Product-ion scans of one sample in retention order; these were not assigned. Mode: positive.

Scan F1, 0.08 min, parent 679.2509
m/z 337.1050, 40; 338.1074, 11; 365.1371, 100; 366.1410, 22; 367.1414, 6; 622.0247, 3

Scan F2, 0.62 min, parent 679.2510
m/z 337.1055, 55; 338.1098, 10; 339.1115, 3; 365.0700, 3; 365.1368, 100; 366.1402, 22; 367.1429, 5

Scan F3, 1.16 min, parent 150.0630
m/z 77.0383, 11; 95.0479, 20; 99.0050, 5; 105.0344, 100; 106.0493, 5

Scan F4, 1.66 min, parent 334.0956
m/z 105.0321, 22; 149.0589, 100; 150.0623, 13; 197.0129, 2; 215.0224, 4

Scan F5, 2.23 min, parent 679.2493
m/z 337.1031, 64; 338.1056, 13; 365.1356, 100; 366.1406, 25; 367.1351, 3

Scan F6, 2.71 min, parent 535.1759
m/z 261.0648, 3; 261.1100, 2; 277.1049, 17; 279.1199, 100; 280.1248, 14; 281.1345, 20; 282.1405, 3; 283.1127, 9; 283.1489, 8; 337.1044, 10; 417.0821, 2; 535.1771, 58

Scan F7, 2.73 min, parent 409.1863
m/z 109.0267, 5; 124.0372, 15; 127.0321, 8; 141.0502, 11; 145.0514, 6; 268.0827, 12; 347.1680, 8; 391.1939, 100; 392.1924, 18; 407.1892, 44

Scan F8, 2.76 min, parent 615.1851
m/z 301.0738, 12; 302.0686, 2; 337.0326, 2; 337.1044, 100; 338.1080, 19; 339.1079, 3

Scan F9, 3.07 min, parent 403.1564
m/z 173.0361, 16; 181.0513, 6; 192.0442, 8; 211.0772, 16; 212.0798, 6; 225.0872, 11; 234.0861, 6; 259.1115, 6; 265.0338, 6; 290.0688, 7; 315.0554, 11; 327.0544, 5; 327.0896, 6; 341.1564, 13; 343.1360, 6; 403.1565, 100

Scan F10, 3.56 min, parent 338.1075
m/z 73.0263, 18; 89.0587, 28; 105.0347, 19; 107.0854, 21; 149.0560, 19; 177.1107, 20; 245.0760, 19; 267.1607, 29; 321.1495, 17; 338.1068, 100

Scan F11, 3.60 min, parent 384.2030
m/z 89.0594, 12; 105.0701, 5; 133.0845, 10; 177.1116, 8; 245.0654, 7; 251.0700, 6; 277.0909, 7; 321.1162, 7; 359.6837, 5; 365.2014, 6; 366.1962, 6; 381.1927, 8; 381.2264, 5; 381.6937, 24; 382.1908, 12; 384.2037, 100

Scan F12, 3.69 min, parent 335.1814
m/z 95.0489, 3; 105.0325, 60; 106.0362, 5; 145.0164, 5; 149.0596, 17; 150.0608, 3; 160.9903, 7; 163.0274, 15; 179.0007, 18; 181.0378, 12; 197.0117, 30; 198.0163, 4; 207.0531, 13; 215.0227, 50; 216.0252, 5; 225.0639, 9; 230.0698, 100; 231.0705, 5; 233.0348, 4; 249.0438, 6; 267.0539, 27; 268.0564, 4; 285.0645, 48; 286.0671, 5; 335.1822, 3

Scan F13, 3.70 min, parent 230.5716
m/z 56.9659, 3; 77.0373, 7; 95.0479, 9; 100.9903, 3; 105.0329, 100; 106.0356, 11; 116.9995, 4; 118.9997, 3; 145.0168, 4; 149.0589, 53; 150.0615, 6; 160.9908, 13; 163.0281, 5; 179.0012, 32; 180.0044, 3; 181.0393, 4; 197.0119, 59; 198.0163, 5; 201.0042, 2; 215.0223, 93; 216.0250, 8; 217.0193, 2

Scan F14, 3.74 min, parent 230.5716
m/z 56.9647, 4; 77.0376, 3; 95.0480, 11; 100.9934, 3; 105.0334, 100; 106.0369, 14; 145.0131, 4; 149.0599, 58; 150.0627, 9; 160.9904, 10; 163.0263, 6; 179.0018, 34; 180.0045, 4; 181.0398, 4; 184.0074, 3; 197.0115, 44; 198.0126, 2; 215.0235, 77; 216.0269, 6; 217.0246, 3; 219.0145, 2

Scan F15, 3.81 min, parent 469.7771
m/z 89.0581, 53; 105.0278, 12; 121.0249, 16; 131.0822, 23; 133.0853, 79; 144.0763, 35; 149.0600, 24; 149.0950, 13; 154.0635, 12; 164.1134, 12; 166.0888, 26; 177.1103, 75; 188.1053, 18; 196.0900, 19; 218.1000, 20; 221.1359, 12; 233.0760, 48; 240.1128, 20; 251.0789, 15; 261.1120, 51; 262.1186, 12; 263.1191, 22; 277.0998, 21; 284.1383, 16; 301.0990, 23; 409.1711, 14; 447.2368, 16; 447.7385, 16; 449.2489, 14; 467.2632, 100; 468.2569, 16

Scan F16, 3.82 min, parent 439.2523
m/z 89.0602, 4; 133.0883, 7; 149.0564, 3; 181.0509, 6; 185.0787, 3; 229.0784, 3; 233.0785, 100; 234.0801, 9; 245.0674, 4; 436.2349, 6; 437.2482, 47

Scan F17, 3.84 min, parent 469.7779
m/z 89.0598, 23; 102.0657, 18; 121.0283, 14; 133.0849, 73; 177.1152, 24; 233.0783, 31; 261.1096, 33; 271.0750, 13; 285.0661, 16; 385.0426, 15; 449.2425, 17; 467.1815, 19; 467.2594, 100; 468.2687, 30

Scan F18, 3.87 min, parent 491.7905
m/z 89.0593, 34; 105.0333, 20; 133.0839, 100; 134.0883, 21; 144.0761, 29; 166.0903, 15; 177.1119, 42; 196.0861, 19; 221.1385, 18; 233.0771, 37; 267.0530, 23; 281.1375, 24; 285.0643, 28; 301.0969, 54; 303.1404, 24; 311.0811, 15; 319.1048, 17; 489.2613, 49; 490.2194, 18; 490.2668, 22

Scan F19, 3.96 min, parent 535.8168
m/z 89.0573, 42; 102.0675, 23; 133.0855, 100; 144.0766, 65; 166.0904, 16; 177.1124, 52; 215.0276, 18; 218.1030, 19; 277.0961, 38; 325.1246, 29; 333.0639, 29; 337.1074, 70; 347.1696, 33; 477.2381, 16; 533.2862, 53

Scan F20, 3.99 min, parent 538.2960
m/z 80.0530, 5; 89.0588, 18; 102.0674, 11; 107.0476, 4; 111.0696, 3; 124.0810, 15; 133.0850, 26; 144.0765, 5; 146.0943, 5; 149.0586, 3; 163.0760, 3; 166.0890, 4; 177.1111, 13; 181.0490, 4; 221.1384, 3; 225.1096, 4; 242.0767, 3; 243.0877, 3; 244.0969, 3; 261.0999, 8; 263.0847, 3; 277.0948, 5; 325.1245, 5; 325.1610, 4; 335.1474, 3; 337.1028, 16; 338.1083, 3; 339.1116, 3; 339.1545, 5; 365.1531, 3; 477.2432, 5; 535.2874, 18; 535.7927, 5; 536.2952, 6; 538.2939, 100

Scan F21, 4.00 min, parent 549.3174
m/z 89.0589, 7; 133.0848, 9; 144.0775, 2; 166.0909, 2; 177.1115, 3; 233.0780, 14; 337.1047, 100; 338.1087, 15; 339.1102, 4; 365.1347, 3

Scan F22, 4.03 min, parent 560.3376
m/z 89.0592, 86; 102.0685, 36; 117.0905, 10; 124.0807, 24; 133.0849, 100; 144.0735, 15; 146.0928, 11; 149.0618, 11; 151.0359, 13; 155.0984, 10; 177.1109, 21; 233.0769, 12; 337.1061, 70; 338.1100, 16; 339.1046, 11; 347.1405, 10; 347.1761, 11; 349.1951, 10; 385.1961, 17; 557.2910, 34; 557.8094, 12; 558.2946, 16

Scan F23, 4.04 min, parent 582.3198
m/z 89.0590, 6; 133.0846, 10; 144.0757, 6; 155.0959, 2; 166.0893, 3; 177.1105, 5; 221.1403, 3; 259.0887, 2; 265.1406, 2; 267.1217, 2; 267.1555, 7; 268.1558, 2; 277.0950, 4; 303.1206, 2; 337.1040, 7; 338.1154, 2; 365.1368, 2; 369.2226, 2; 381.1549, 2; 579.3161, 14; 579.8161, 9; 580.2759, 2; 580.3210, 5; 582.3224, 100

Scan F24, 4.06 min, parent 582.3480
m/z 89.0587, 51; 102.0667, 16; 124.0805, 17; 133.0858, 100; 146.0904, 17; 166.0905, 21; 177.1151, 39; 181.0432, 11; 233.0789, 10; 259.0819, 9; 267.1550, 25; 277.0953, 11; 287.1462, 10; 337.1045, 29; 338.1007, 9; 339.1062, 10; 579.3126, 43; 579.8225, 17; 580.3253, 29

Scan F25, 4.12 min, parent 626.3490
m/z 89.0584, 8; 107.0486, 60; 124.0801, 3; 133.0643, 59; 133.0835, 18; 144.0766, 5; 149.0596, 10; 165.0895, 4; 177.0902, 10; 177.1108, 9; 188.1008, 3; 191.1056, 16; 205.0481, 3; 211.0760, 5; 237.0932, 3; 277.1241, 9; 295.1341, 6; 297.1505, 40; 298.1539, 4; 309.1638, 3; 311.1555, 4; 313.1225, 3; 313.1482, 4; 315.1576, 12; 316.1590, 4; 325.1984, 5; 337.1022, 4; 478.9909, 4; 541.0088, 9; 542.0100, 3; 622.0277, 5; 622.9164, 4; 623.0297, 100; 623.3384, 8; 624.0329, 36; 626.3473, 66

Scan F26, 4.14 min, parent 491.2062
m/z 105.0329, 10; 107.0479, 100; 108.0517, 12; 156.0327, 6; 165.0397, 17; 166.0434, 10; 174.0423, 11; 177.0568, 46; 185.0553, 10; 186.0623, 47; 194.0608, 12; 195.0668, 96; 207.0316, 8; 211.0724, 14; 221.0473, 27; 222.0629, 18; 225.0433, 14; 229.0717, 14; 239.0588, 50; 252.0757, 12; 267.0535, 8; 285.0662, 12; 304.1048, 20; 311.0587, 17; 313.2162, 14; 325.0739, 16; 327.0927, 32; 328.0981, 9; 329.0683, 8; 333.1280, 13; 334.1302, 40; 342.1318, 13; 353.0969, 6; 369.0970, 7; 397.0948, 7; 489.2499, 9

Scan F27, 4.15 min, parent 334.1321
m/z 105.0334, 18; 105.0714, 3; 107.0480, 100; 108.0515, 11; 133.0157, 2; 133.0634, 30; 134.0692, 3; 149.0596, 63; 150.0651, 7; 152.0312, 13; 161.0339, 5; 163.0053, 5; 165.0394, 17; 172.0459, 3; 174.0459, 8; 177.0530, 2; 181.0175, 6; 189.0229, 3; 195.0699, 3; 199.0263, 4; 203.0370, 5; 207.0329, 8; 211.0761, 6; 212.0797, 2; 215.0221, 5; 221.0490, 27; 222.0565, 5; 225.0437, 14; 237.0978, 3; 239.0598, 51; 240.0647, 5; 252.0595, 3; 311.0597, 9; 325.0772, 7; 327.0892, 4; 329.0685, 5

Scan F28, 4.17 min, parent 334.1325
m/z 105.0334, 23; 106.0354, 3; 107.0481, 35; 108.0527, 5; 133.0639, 10; 149.0596, 100; 150.0619, 7; 152.0314, 6; 165.0399, 9; 174.0436, 4; 177.0553, 4; 181.0136, 3; 195.0668, 3; 197.0134, 2; 207.0336, 4; 211.0772, 4; 215.0223, 7; 221.0496, 13; 225.0451, 5; 239.0580, 11; 240.0611, 3; 267.0584, 2; 285.0638, 2; 287.0571, 2; 311.0592, 4; 325.0819, 6; 329.0707, 2

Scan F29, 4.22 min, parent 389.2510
m/z 95.0472, 2; 125.0959, 2; 167.0694, 2; 235.0728, 2; 235.0965, 2; 239.0569, 3; 293.0896, 2; 333.1689, 3; 337.1060, 2; 373.1980, 2; 387.2337, 5; 389.2513, 100

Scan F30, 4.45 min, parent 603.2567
m/z 145.0500, 3; 261.1116, 19; 262.1126, 4; 291.1609, 3; 337.1108, 2; 363.1805, 4; 365.1376, 100; 366.1416, 22; 367.1422, 5; 367.1806, 15; 368.1787, 2; 385.1867, 7; 386.1972, 3

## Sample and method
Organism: Homo sapiens
Mass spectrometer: maXis
Preparation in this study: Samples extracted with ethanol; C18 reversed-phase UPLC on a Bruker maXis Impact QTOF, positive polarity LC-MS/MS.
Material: skin swab
Clinical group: healthy late preterm infant
Method: C18 RP-UPLC maXis Impact positive mode
Keywords: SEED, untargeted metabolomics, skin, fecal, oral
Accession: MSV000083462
